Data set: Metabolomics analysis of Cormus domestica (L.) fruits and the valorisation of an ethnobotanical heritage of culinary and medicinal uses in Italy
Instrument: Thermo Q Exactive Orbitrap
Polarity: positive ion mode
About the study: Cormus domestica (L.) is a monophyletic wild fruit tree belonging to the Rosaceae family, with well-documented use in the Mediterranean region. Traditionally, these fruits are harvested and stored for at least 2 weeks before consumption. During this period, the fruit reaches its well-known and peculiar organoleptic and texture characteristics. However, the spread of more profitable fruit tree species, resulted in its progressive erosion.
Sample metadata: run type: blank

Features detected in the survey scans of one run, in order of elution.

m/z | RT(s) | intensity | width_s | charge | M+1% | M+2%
201.1093 | 758 | 2.6e6 | 99 | - | - | -
136.9693 | 758 | 3.9e5 | 8 | - | - | -
227.9693 | 758 | 3.8e5 | 3 | - | - | -
123.0501 | 758 | 3.5e5 | 5 | - | - | -
120.0558 | 758 | 2.8e5 | 5 | - | - | -
628.8583 | 759 | 9.2e5 | 94 | - | - | -
207.0988 | 759 | 4.9e5 | 119 | - | - | -
128.0680 | 759 | 4.8e5 | 33 | - | - | -
91.9798 | 759 | 4.8e5 | 107 | - | - | -
295.1514 | 759 | 4.1e5 | 1 | - | - | -
225.1456 | 759 | 4.0e5 | 18 | - | - | -
517.3704 | 759 | 3.8e5 | 4 | - | - | -
352.8970 | 759 | 5.0e5 | 55 | - | - | -
141.0908 | 759 | 3.5e5 | 3 | - | - | -
243.2872 | 759 | 3.4e5 | 2 | - | - | -
135.9924 | 759 | 3.4e5 | 3 | - | - | -
216.9223 | 759 | 1.8e6 | 113 | - | - | -
113.1071 | 759 | 4.7e5 | 58 | - | - | -
167.0675 | 759 | 4.6e5 | 11 | - | - | -
193.0081 | 759 | 3.1e5 | 2 | - | - | -
832.8200 | 760 | 4.4e5 | 22 | - | - | -
107.9666 | 760 | 3.7e5 | 3 | - | - | -
204.9689 | 760 | 3.6e5 | 5 | - | - | -
367.2451 | 760 | 3.4e5 | 3 | - | - | -
74.0972 | 760 | 4.6e5 | 3 | - | - | -
155.0675 | 760 | 3.9e5 | 34 | - | - | -
90.0912 | 760 | 3.7e5 | 15 | - | - | -
494.5652 | 760 | 3.7e5 | 3 | - | - | -
181.0830 | 760 | 1.1e6 | 122 | - | - | -
149.0064 | 760 | 1.1e6 | 10 | - | - | -
764.8329 | 760 | 4.9e5 | 96 | - | - | -
162.0298 | 760 | 4.3e5 | 15 | - | - | -
166.0611 | 761 | 2.3e6 | 92 | - | - | -
174.0608 | 761 | 1.1e6 | 66 | - | - | -
267.0323 | 761 | 7.0e5 | 118 | - | - | -
360.3620 | 761 | 5.2e5 | 69 | - | - | -
228.9554 | 761 | 3.8e5 | 26 | - | - | -
420.8845 | 761 | 4.9e5 | 39 | - | - | -
116.9900 | 761 | 6.8e5 | 11 | - | - | -
592.5289 | 761 | 5.4e5 | 2 | - | - | -
